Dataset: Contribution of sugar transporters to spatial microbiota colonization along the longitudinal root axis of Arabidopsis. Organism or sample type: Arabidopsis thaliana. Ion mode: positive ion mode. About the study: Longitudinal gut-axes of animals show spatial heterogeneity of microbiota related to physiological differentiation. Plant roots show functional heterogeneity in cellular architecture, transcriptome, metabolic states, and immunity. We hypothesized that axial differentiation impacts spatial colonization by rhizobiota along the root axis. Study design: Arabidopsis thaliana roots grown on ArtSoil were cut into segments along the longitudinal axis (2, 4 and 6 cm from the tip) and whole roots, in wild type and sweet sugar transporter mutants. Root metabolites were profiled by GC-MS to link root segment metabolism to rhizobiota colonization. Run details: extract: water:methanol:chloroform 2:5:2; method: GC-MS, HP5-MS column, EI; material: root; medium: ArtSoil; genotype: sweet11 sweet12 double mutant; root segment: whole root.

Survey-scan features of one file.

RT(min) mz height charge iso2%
13.29 71.1 2.8e3 - -
13.31 257.1 3.6e3 1 24
13.37 271.2 2.9e3 1 -
13.38 295.0 3.8e3 1 17
13.41 189.0 2.6e3 - -
13.42 205.1 1.0e4 1 -
13.42 333.1 2.4e3 - -
13.42 217.1 9.2e3 - -
13.42 394.2 3.2e3 - -
13.43 116.1 1.4e4 - -
13.43 103.0 8.6e3 - -
13.43 161.1 6.2e3 1 -
13.43 101.0 4.6e3 - -
13.43 104.0 3.3e3 - -
13.43 87.0 2.1e3 - -
13.44 243.1 2.2e3 - -
13.48 231.1 9.2e3 - -
13.49 259.1 1.7e4 1 12
13.49 349.2 1.3e4 1 16
13.49 97.0 2.6e3 - -
13.50 187.0 5.0e3 - -
13.51 186.1 1.7e4 - -
13.51 188.0 5.2e3 - -
13.52 307.1 1.7e4 1 15
13.52 293.1 1.2e4 - -
13.52 334.1 1.7e4 - -
13.52 191.0 9.6e3 - -
13.52 335.1 8.2e3 1 7
13.52 305.1 7.5e3 - -
13.52 393.2 6.1e3 - -
13.52 294.1 5.6e3 1 9
13.52 277.1 4.8e3 - -
13.52 306.1 4.3e3 - -
13.52 322.1 4.2e3 - -
13.52 421.1 3.0e3 - -
13.52 394.2 1.9e4 1 20
13.52 319.1 1.7e4 1 17
13.52 117.0 1.7e4 - -
13.52 189.0 1.4e4 - -
13.52 221.1 9.6e3 - -
13.52 511.3 5.0e3 1 -
13.52 379.1 2.2e3 - -
13.52 266.0 2.2e3 - -
13.53 445.2 1.7e4 1 22
13.53 370.1 1.5e4 1 17
13.53 101.0 1.4e4 - -
13.53 211.0 1.4e4 - -
13.53 387.1 9.1e3 1 -
13.53 256.0 8.6e3 - -
13.53 341.1 7.1e3 1 24
13.53 328.1 5.9e3 - -
13.53 241.0 5.2e3 - -
13.53 314.1 5.0e3 - -
13.53 193.0 3.3e3 1 -
13.53 283.0 2.5e3 - -
13.53 313.0 2.3e3 - -
13.53 298.0 2.3e3 - -
13.53 194.9 2.1e3 - -
13.53 373.1 5.3e3 1 17
13.53 389.1 4.8e3 1 16
13.53 225.0 4.4e3 - -
13.53 285.0 4.2e3 1 20
13.56 173.1 1.1e4 - -
13.56 112.0 1.0e4 - -
13.56 86.0 6.0e3 - -
13.56 167.0 5.0e3 - -
13.56 135.0 4.6e3 - -
13.56 89.0 3.9e3 - -
13.56 90.0 3.7e3 - -
13.56 212.0 3.5e3 - -
13.56 71.1 2.8e3 - -
13.56 240.1 2.6e3 - -
13.56 304.1 2.1e3 - -
13.56 276.1 2.1e3 - -
13.56 228.1 1.8e4 - -
13.56 244.1 1.8e4 - -
13.56 72.1 1.7e4 - -
13.56 146.1 1.6e4 - -
13.56 272.1 1.5e4 - -
13.56 77.0 1.4e4 - -
13.56 83.1 1.4e4 - -
13.56 344.2 1.3e4 - -
13.56 140.1 1.3e4 - -
13.56 258.1 1.2e4 - -
13.56 231.1 1.1e4 - -
13.56 172.0 1.1e4 - -
13.56 84.0 9.5e3 - -
13.56 144.0 9.3e3 - -
13.56 134.0 9.0e3 - -
13.56 102.0 7.0e3 - -
13.56 61.0 6.8e3 1 16
13.56 174.0 6.5e3 - -
13.56 183.1 6.1e3 - -
13.56 202.1 6.0e3 - -
13.56 98.0 5.2e3 - -
13.56 213.1 5.1e3 - -
13.56 85.0 4.9e3 - -
13.56 66.0 4.8e3 - -
13.56 200.1 4.6e3 - -
13.56 153.0 4.5e3 - -
13.56 99.0 4.5e3 - -
13.56 141.0 4.5e3 - -
13.56 214.1 4.2e3 - -
13.56 190.0 4.2e3 - -
13.56 87.0 3.7e3 - -
13.56 184.0 3.4e3 - -
13.56 215.1 3.2e3 - -
13.56 346.1 3.1e3 - -
13.56 239.0 2.6e3 - -
13.56 161.0 2.5e3 - -
13.56 151.0 2.5e3 - -
13.56 176.0 2.4e3 - -
13.56 82.0 2.2e3 - -
13.56 392.1 2.2e3 - -
13.56 110.0 2.1e3 - -
13.56 113.1 1.1e4 - -
13.56 291.1 9.3e3 - -
13.56 143.0 7.6e3 - -
13.56 118.0 5.0e3 - -
13.56 119.0 4.5e3 - -
13.56 329.1 4.3e3 - -
13.56 70.0 4.3e3 - -
13.56 163.0 3.5e3 - -
13.56 160.0 3.4e3 - -
13.56 162.0 3.2e3 - -
13.56 186.0 3.0e3 - -
13.56 222.0 2.6e3 - -
13.56 271.1 2.4e3 - -
13.56 187.0 2.4e3 - -
13.56 168.0 2.3e3 - -
13.56 170.0 2.2e3 - -
13.57 220.1 7.9e3 - -
13.57 91.0 4.4e3 - -
13.57 331.1 4.2e3 - -
13.57 255.1 3.4e3 - -
13.57 175.0 2.2e3 - -
13.57 93.0 2.1e3 - -
13.57 105.0 5.7e3 - -
13.57 345.2 5.4e3 - -
13.57 137.0 2.7e3 - -
13.57 185.0 2.1e3 - -
13.57 191.1 1.6e4 1 -
13.57 169.0 5.4e3 - -
13.58 305.1 1.4e4 1 -
13.58 318.1 3.2e3 - -
13.59 253.0 3.3e3 - -
13.62 307.1 4.9e3 1 22
13.62 333.1 5.1e3 1 20
13.63 277.1 3.3e3 1 26
13.65 152.0 5.0e3 - -
13.65 113.1 2.8e3 - -
13.66 99.1 3.2e3 - -
13.66 71.1 7.9e3 - -
13.66 85.1 7.0e3 - -
13.68 317.2 5.9e3 1 -
13.68 251.0 2.7e3 - -
13.69 295.1 1.3e4 1 13
13.69 221.0 4.9e3 - -
13.69 201.1 4.4e3 - -
13.69 247.1 6.5e3 1 16
13.69 220.0 2.3e3 - -
13.69 174.1 3.5e3 - -
13.70 257.1 6.3e3 1 -
13.70 188.1 6.1e3 - -
13.70 299.0 1.1e4 1 20
13.71 172.0 2.8e3 - -
13.74 276.0 4.3e3 - -
13.74 305.1 2.9e3 - -
13.74 277.1 2.7e3 - -
13.75 292.1 1.5e4 1 16
13.75 205.1 4.0e3 - -
13.75 307.1 3.0e3 1 -
13.75 333.1 2.3e3 1 -
13.84 133.0 9.3e3 - -
13.84 116.0 3.3e3 - -
13.84 307.1 2.5e3 - -
13.84 191.0 3.8e3 - -
13.84 244.1 1.5e4 1 14
13.84 128.1 1.4e4 - -
13.84 172.1 5.7e3 - -
13.84 129.0 4.7e3 - -
13.84 115.0 3.8e3 - -
13.84 156.0 2.8e3 - -
13.84 219.1 2.8e3 - -
13.84 186.1 2.6e3 - -
13.84 82.0 2.3e3 - -
13.84 154.0 2.2e3 - -
13.85 258.1 7.1e3 1 18
13.85 218.1 4.3e3 - -
13.85 451.2 2.5e3 1 -
13.85 68.0 2.3e3 - -
13.85 174.0 2.1e3 - -
13.85 228.1 2.1e3 - -
13.85 392.2 9.0e3 1 19
13.85 302.1 7.1e3 1 16
13.85 276.1 4.0e3 1 16
13.85 89.0 3.1e3 - -
13.89 281.0 2.6e3 - -
13.89 341.0 2.3e3 - -
13.89 429.1 6.3e3 1 -
